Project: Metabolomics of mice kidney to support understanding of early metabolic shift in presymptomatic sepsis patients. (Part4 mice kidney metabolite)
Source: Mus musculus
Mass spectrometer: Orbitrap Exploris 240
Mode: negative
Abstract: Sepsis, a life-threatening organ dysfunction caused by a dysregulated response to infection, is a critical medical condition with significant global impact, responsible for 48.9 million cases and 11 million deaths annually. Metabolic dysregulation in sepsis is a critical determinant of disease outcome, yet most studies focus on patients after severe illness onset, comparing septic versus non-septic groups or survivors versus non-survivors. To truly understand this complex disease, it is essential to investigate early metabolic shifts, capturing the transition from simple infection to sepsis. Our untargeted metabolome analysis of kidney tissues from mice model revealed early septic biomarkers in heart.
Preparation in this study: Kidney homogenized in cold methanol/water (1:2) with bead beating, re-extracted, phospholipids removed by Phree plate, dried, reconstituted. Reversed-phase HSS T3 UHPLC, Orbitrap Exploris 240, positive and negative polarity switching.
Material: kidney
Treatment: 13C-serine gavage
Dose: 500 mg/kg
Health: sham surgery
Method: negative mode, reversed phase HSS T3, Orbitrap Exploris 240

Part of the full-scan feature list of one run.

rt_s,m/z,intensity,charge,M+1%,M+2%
10,125.873,1.4e6,1,3,63
12,205.840,6.0e5,1,3,102
12,127.870,1.1e6,-,-,-
13,211.918,4.3e5,-,-,-
14,215.868,1.6e6,1,2,64
14,125.873,1.5e6,-,-,-
15,135.902,2.0e6,1,1,34
16,102.949,6.6e5,-,-,-
18,146.939,2.9e6,1,2,1
18,190.928,1.6e6,1,2,3
18,102.949,1.0e6,1,2,-
18,336.859,7.0e5,1,9,22
18,231.932,6.9e5,-,-,-
18,187.942,6.6e5,-,-,-
19,198.936,1.0e6,-,-,-
22,132.868,1.2e6,-,-,-
22,134.865,1.1e6,-,-,-
22,155.874,6.3e5,-,-,-
22,157.872,4.4e5,-,-,-
31,127.870,6.9e5,-,-,-
36,127.870,9.1e5,-,-,-
37,135.902,1.8e6,-,-,-
40,125.873,1.4e6,-,-,-
47,135.902,1.9e6,-,-,-
47,127.870,9.6e5,-,-,-
52,225.897,2.2e6,-,-,-
52,135.902,2.1e6,1,3,30
52,215.868,2.0e6,1,2,65
52,125.873,1.8e6,1,2,63
52,227.894,7.1e5,-,-,-
52,197.902,6.5e5,-,-,-
52,205.840,5.9e5,-,-,-
55,112.986,7.5e5,-,-,-
55,68.996,4.4e5,-,-,-
55,132.868,5.5e5,-,-,-
55,134.865,4.6e5,-,-,-
55,155.874,4.1e5,-,-,-
57,207.837,5.5e5,1,2,-
57,68.996,4.7e5,-,-,-
61,174.956,6.5e6,1,3,1
61,158.979,6.5e6,1,11,15
61,272.959,3.2e6,1,27,28
61,235.926,2.9e6,1,5,-
61,130.984,2.8e6,1,2,15
61,145.931,2.7e6,-,-,-
61,146.961,1.5e6,1,2,-
61,288.936,1.4e6,1,15,13
61,207.931,1.1e6,1,3,-
61,402.917,5.0e5,1,34,23
65,112.986,2.1e7,1,2,-
65,96.970,1.6e7,-,-,-
65,164.957,5.2e6,-,-,-
65,248.960,3.9e6,-,-,-
65,270.900,3.2e6,-,-,-
65,128.960,3.2e6,-,-,-
65,264.934,2.7e6,-,-,-
65,254.926,2.5e6,-,-,-
65,180.973,2.3e6,-,-,-
65,338.887,1.9e6,-,-,-
65,332.922,1.7e6,-,-,-
65,354.861,1.6e6,-,-,-
65,316.948,1.4e6,-,-,-
65,180.931,1.1e6,-,-,-
65,322.914,1.1e6,-,-,-
65,213.086,9.6e5,-,-,-
65,186.939,8.1e5,-,-,-
65,406.875,7.8e5,-,-,-
65,196.947,7.7e5,-,-,-
65,216.928,7.1e5,-,-,-
65,232.944,6.9e5,-,-,-
65,416.883,6.3e5,-,-,-
65,474.863,4.9e5,-,-,-
65,232.902,4.5e5,-,-,-
65,198.918,4.4e5,-,-,-
66,155.874,6.5e5,-,-,-
66,157.872,4.8e5,-,-,-
66,92.928,2.7e6,-,-,-
66,102.957,2.1e6,-,-,-
66,154.928,1.1e6,-,-,-
66,104.954,7.0e5,-,-,-
66,170.902,4.8e5,-,-,-
67,215.033,1.6e7,-,-,-
67,160.842,1.3e7,1,3,97
67,164.836,4.3e6,1,3,10
67,239.017,1.2e6,1,10,11
67,171.006,9.8e5,-,-,-
67,158.847,8.1e5,-,-,-
67,108.902,7.7e5,-,-,-
67,172.842,6.2e5,-,-,-
67,174.840,5.9e5,-,-,-
68,197.808,4.8e7,-,-,-
68,195.811,4.1e7,1,2,-
68,199.805,2.2e7,1,2,21
68,225.062,3.9e6,1,8,-
68,193.816,2.2e6,-,-,-
68,104.035,2.2e6,1,8,-
68,179.056,1.6e6,1,9,-
68,132.868,1.4e6,-,-,-
68,181.966,1.4e6,-,-,-
68,202.079,1.3e6,1,15,-
68,207.837,1.2e6,-,-,-
68,205.840,1.0e6,-,-,-
68,134.865,1.0e6,-,-,-
68,153.869,4.5e5,-,-,-
68,124.007,2.9e7,1,2,4
68,132.030,5.9e6,1,5,-
68,78.959,3.7e6,-,-,-
68,154.062,1.6e6,1,10,-
68,271.004,1.5e6,-,-,-
68,249.022,1.3e6,-,-,-
68,113.024,1.2e6,-,-,-
68,286.978,7.9e5,-,-,-
68,131.046,6.6e5,-,-,-
68,175.025,5.9e5,-,-,-
68,136.863,4.2e5,-,-,-
69,193.035,1.5e7,1,9,-
69,110.985,4.1e6,-,-,-
69,271.827,1.5e6,-,-,-
69,235.850,1.4e6,-,-,-
69,273.824,1.3e6,-,-,-
69,131.035,1.0e6,-,-,-
69,237.847,8.4e5,-,-,-
69,318.050,6.9e5,1,9,-
69,103.004,6.6e5,-,-,-
69,275.821,5.0e5,-,-,-
70,231.932,2.2e7,-,-,-
70,187.942,1.8e7,-,-,-
70,232.931,2.3e6,1,16,-
70,191.020,1.1e6,1,8,-
70,175.942,6.6e5,-,-,-
70,141.936,5.2e5,-,-,-
70,186.934,4.9e5,-,-,-
70,188.942,1.7e6,1,16,-
70,229.937,1.1e6,1,6,14
70,157.931,1.1e6,-,-,-
70,143.952,9.3e5,-,-,-
70,185.947,9.0e5,-,-,-
70,233.930,5.5e5,-,-,-
70,189.940,5.1e5,-,-,-
71,195.051,3.7e7,1,8,1
71,324.094,9.1e5,-,-,-
71,177.041,7.6e5,-,-,-
71,391.109,4.8e5,-,-,-
72,145.062,1.1e6,1,6,-
72,118.051,3.0e6,1,4,-
72,175.072,1.3e6,-,-,-
72,74.025,5.7e5,-,-,-
73,173.104,3.9e6,1,7,-
73,165.041,2.8e6,1,8,-
73,131.083,1.0e6,-,-,-
73,245.043,9.2e5,1,6,-
73,124.991,7.4e5,-,-,-
73,219.062,6.0e5,1,12,-
73,302.101,4.4e5,1,14,-
73,189.052,4.3e5,-,-,-
74,146.046,2.6e7,1,6,-
74,383.100,2.7e6,1,17,-
74,179.056,2.2e6,1,11,4
74,128.035,2.0e6,1,7,-
74,89.024,1.3e6,1,6,-
74,367.105,1.1e6,1,23,-
74,102.056,1.0e6,-,-,-
74,68.996,8.7e5,-,-,-
74,353.090,7.9e5,1,18,-
74,382.104,6.1e5,-,-,-
74,151.077,5.4e5,-,-,-
74,381.085,5.0e5,1,20,-
74,119.035,4.3e5,-,-,-
74,126.905,9.4e6,-,-,-
74,385.116,3.0e6,1,18,9
74,369.121,2.4e6,1,21,-
74,215.033,2.3e6,1,11,32
74,355.105,1.9e6,1,16,-
74,316.739,1.9e6,-,-,-
74,325.095,1.2e6,-,-,-
74,318.737,7.9e5,-,-,-
74,384.120,7.3e5,-,-,-
74,368.125,6.3e5,-,-,-
74,94.981,5.6e5,-,-,-
74,323.079,5.3e5,-,-,-
74,354.109,4.6e5,-,-,-
74,308.984,4.4e5,-,-,-
75,217.049,3.3e6,1,11,31
75,371.137,3.2e6,1,22,-
75,224.804,1.6e6,-,-,-
75,226.801,1.2e6,-,-,-
75,370.140,8.4e5,-,-,-
75,232.094,5.5e5,-,-,-
75,139.985,2.8e6,1,4,8
75,135.030,1.3e6,1,8,-
75,341.126,5.6e5,-,-,-
76,181.072,8.2e6,1,11,3
76,89.024,1.5e6,-,-,-
76,120.013,8.4e5,-,-,-
77,151.061,2.2e6,1,6,-
77,194.103,1.2e6,1,8,-
77,197.067,5.6e5,-,-,-
77,101.024,4.8e5,-,-,-
78,205.083,1.5e6,1,9,-
78,203.068,5.0e5,-,-,-
79,256.059,2.4e6,1,12,31
79,68.996,1.7e6,-,-,-
79,215.033,8.8e5,-,-,-
79,155.874,6.8e5,-,-,-
79,245.043,6.3e5,-,-,-
79,161.009,5.7e5,-,-,-
79,214.996,5.3e5,-,-,-
79,293.013,4.9e5,-,-,-
79,157.872,4.6e5,-,-,-
79,178.978,4.1e5,-,-,-
79,365.049,4.6e6,1,12,-
79,347.038,1.5e6,-,-,-
79,149.046,1.1e6,1,7,-
79,395.096,9.4e5,-,-,-
79,132.868,9.2e5,-,-,-
79,134.865,6.4e5,-,-,-
79,329.028,6.2e5,-,-,-
80,185.022,1.3e8,1,5,1
80,231.932,9.3e6,-,-,-
80,110.985,4.9e6,1,1,1
80,202.079,1.3e6,1,13,-
80,182.059,8.1e5,-,-,-
80,78.959,5.8e5,-,-,-
80,229.937,5.3e5,-,-,-
80,242.080,5.1e5,-,-,-
80,224.803,4.6e5,-,-,-
81,371.051,1.8e7,1,10,4
81,187.942,7.0e6,-,-,-
81,279.945,1.3e6,1,10,-
81,232.931,9.1e5,1,21,-
81,152.996,8.4e5,-,-,-
81,284.947,7.9e5,-,-,-
81,188.942,7.2e5,1,18,-
81,611.000,7.2e5,-,-,-
81,157.931,4.7e5,-,-,-
81,406.112,7.3e6,1,17,5
81,260.125,1.8e6,1,11,-
81,503.176,4.4e5,1,15,-
82,317.147,1.5e6,1,13,-
82,309.887,5.4e5,-,-,-
82,422.107,5.2e5,1,15,-
82,157.037,4.9e5,-,-,-
83,68.996,1.6e6,-,-,-
83,334.076,6.0e5,-,-,-
83,189.088,2.0e6,1,8,-
83,215.160,6.5e5,1,8,-
83,145.062,4.2e5,-,-,-
84,206.103,7.6e5,1,8,-
84,146.082,5.0e5,-,-,-
85,162.839,6.4e5,-,-,-
85,261.073,4.1e5,1,10,-
85,160.842,6.4e5,-,-,-
86,273.910,1.6e6,-,-,-
86,275.907,9.8e5,-,-,-
86,237.934,5.2e5,-,-,-
86,197.808,5.0e5,-,-,-
86,125.873,5.0e5,-,-,-
86,215.869,4.8e5,-,-,-
86,225.897,4.7e5,-,-,-
86,195.811,4.1e5,-,-,-
88,256.059,2.2e6,1,12,31
88,334.076,1.6e6,1,14,4
88,159.078,8.6e5,1,6,-
88,219.099,4.3e5,1,8,-
89,87.009,1.5e6,1,4,-
89,308.099,9.6e5,1,16,4
90,149.046,9.7e5,1,6,-
90,89.024,9.0e5,-,-,-
90,155.874,4.7e5,-,-,-
90,195.051,4.1e5,1,9,-
91,273.910,2.2e6,1,7,65
91,237.934,1.2e6,1,6,31
91,247.962,5.1e5,1,7,-
92,215.869,6.6e5,-,-,-
92,217.866,4.3e5,-,-,-
92,225.897,8.5e5,1,3,34
92,135.902,7.6e5,-,-,-
93,88.040,2.3e6,1,3,-
93,145.931,1.2e6,-,-,-
93,130.062,6.7e5,-,-,-
93,198.936,4.5e5,-,-,-
94,112.986,4.3e6,1,2,-
94,173.009,1.2e6,1,9,-
94,99.009,7.4e5,1,5,-
94,189.088,6.2e5,-,-,-
94,274.105,4.1e5,-,-,-
94,305.013,3.6e6,1,10,3
94,226.996,2.8e6,1,8,32
94,315.885,5.2e5,1,8,54
96,166.018,5.9e5,-,-,-
96,133.014,9.9e6,1,6,1
96,115.004,1.2e6,1,5,-
96,89.024,4.8e5,-,-,-
103,100.934,5.2e5,-,-,-
103,205.840,5.1e5,-,-,-
103,207.837,5.1e5,-,-,-
104,215.869,1.3e6,1,2,63
104,125.873,1.2e6,-,-,-
104,127.870,7.3e5,-,-,-
105,225.897,1.5e6,1,3,32
105,135.902,1.3e6,1,1,32
105,207.931,5.6e5,1,3,-
108,235.926,1.7e6,1,5,-
108,254.982,1.3e6,1,9,4
110,332.068,3.1e6,1,14,1
110,112.986,1.6e6,-,-,-
110,260.994,1.2e6,-,-,-
110,217.004,6.6e5,-,-,-
110,288.078,6.1e5,-,-,-
110,378.073,5.6e5,1,14,-
110,89.024,4.7e5,-,-,-
111,145.931,1.8e6,-,-,-
113,356.098,7.6e5,1,16,-
115,203.104,1.1e6,1,10,-
117,178.978,7.2e5,1,3,-
117,206.973,6.6e5,1,6,2
119,317.937,5.6e5,1,11,62
122,215.868,1.5e6,1,2,66
122,225.897,1.4e6,-,-,-
122,125.873,1.4e6,1,2,65
122,207.837,6.7e5,-,-,-
122,205.840,6.4e5,-,-,-
122,227.894,4.5e5,-,-,-
123,100.934,6.9e5,-,-,-
125,68.996,7.6e5,-,-,-
126,89.024,3.6e7,1,5,1
126,187.042,3.0e6,1,9,2
126,231.967,2.9e6,1,5,2
126,186.046,7.3e5,1,7,36
126,227.937,5.1e5,-,-,-
127,243.968,4.4e6,1,12,3
127,173.962,7.4e5,-,-,-
127,231.099,7.3e5,1,8,-
132,217.119,6.3e5,1,10,-
135,100.934,6.5e5,-,-,-
135,171.947,5.6e5,-,-,-
136,125.873,1.2e6,-,-,-
141,292.966,1.2e6,-,-,-
141,231.932,1.2e6,-,-,-
141,396.012,1.1e6,1,17,8
141,187.942,1.0e6,-,-,-
141,68.996,7.4e5,-,-,-
141,148.044,5.2e5,1,6,5
144,100.934,1.1e6,-,-,-
149,68.996,8.0e5,-,-,-
150,178.978,7.5e5,1,4,-
151,111.020,2.1e6,1,6,1
151,125.873,1.9e6,-,-,-
151,205.840,8.8e5,-,-,-
151,207.837,8.5e5,1,2,36
151,89.024,7.7e5,-,-,-
152,215.868,2.1e6,-,-,-
152,217.866,1.4e6,1,2,17
152,127.870,1.2e6,1,3,14
153,135.902,1.7e6,-,-,-
154,100.934,4.3e5,-,-,-
157,262.929,1.3e6,1,8,30
157,89.024,7.2e5,-,-,-
158,128.035,2.9e6,1,7,1
158,252.900,2.1e6,1,4,63
158,288.877,1.1e6,1,8,90
158,345.966,9.6e5,1,14,30
158,272.958,6.7e5,1,8,3
158,309.989,6.4e5,1,13,-
164,258.182,5.1e5,1,12,-
164,125.873,1.6e6,-,-,-
164,127.870,1.0e6,-,-,-
172,287.926,3.3e6,1,8,63
172,297.955,1.6e6,1,9,30
172,307.984,9.7e5,1,11,2
172,68.996,7.3e5,-,-,-
175,100.934,1.1e6,-,-,-
175,129.936,5.3e5,-,-,-
183,245.114,5.8e5,1,10,-
186,187.109,7.2e5,1,8,-
192,89.024,5.3e5,-,-,-
194,125.873,1.6e6,-,-,-
194,127.870,1.0e6,-,-,-
199,135.902,1.8e6,-,-,-
207,135.902,1.9e6,-,-,-
207,207.931,8.2e5,-,-,-
207,227.894,7.4e5,-,-,-
207,137.899,6.4e5,-,-,-
208,215.868,1.9e6,1,2,2
209,125.873,1.7e6,-,-,-
209,127.870,1.1e6,-,-,-
209,112.986,7.2e5,-,-,-
211,217.866,1.2e6,-,-,-
214,225.897,2.3e6,-,-,-
216,197.902,5.8e5,1,1,-
221,100.934,5.6e5,-,-,-
227,244.130,4.1e5,1,11,-
228,167.021,4.4e5,1,8,-
230,68.996,7.3e5,-,-,-
231,275.010,9.6e5,-,-,-
231,360.099,5.2e5,1,16,-
237,125.873,1.7e6,-,-,-
241,112.986,1.2e6,-,-,-
241,68.996,7.8e5,-,-,-
242,285.073,1.7e6,-,-,-
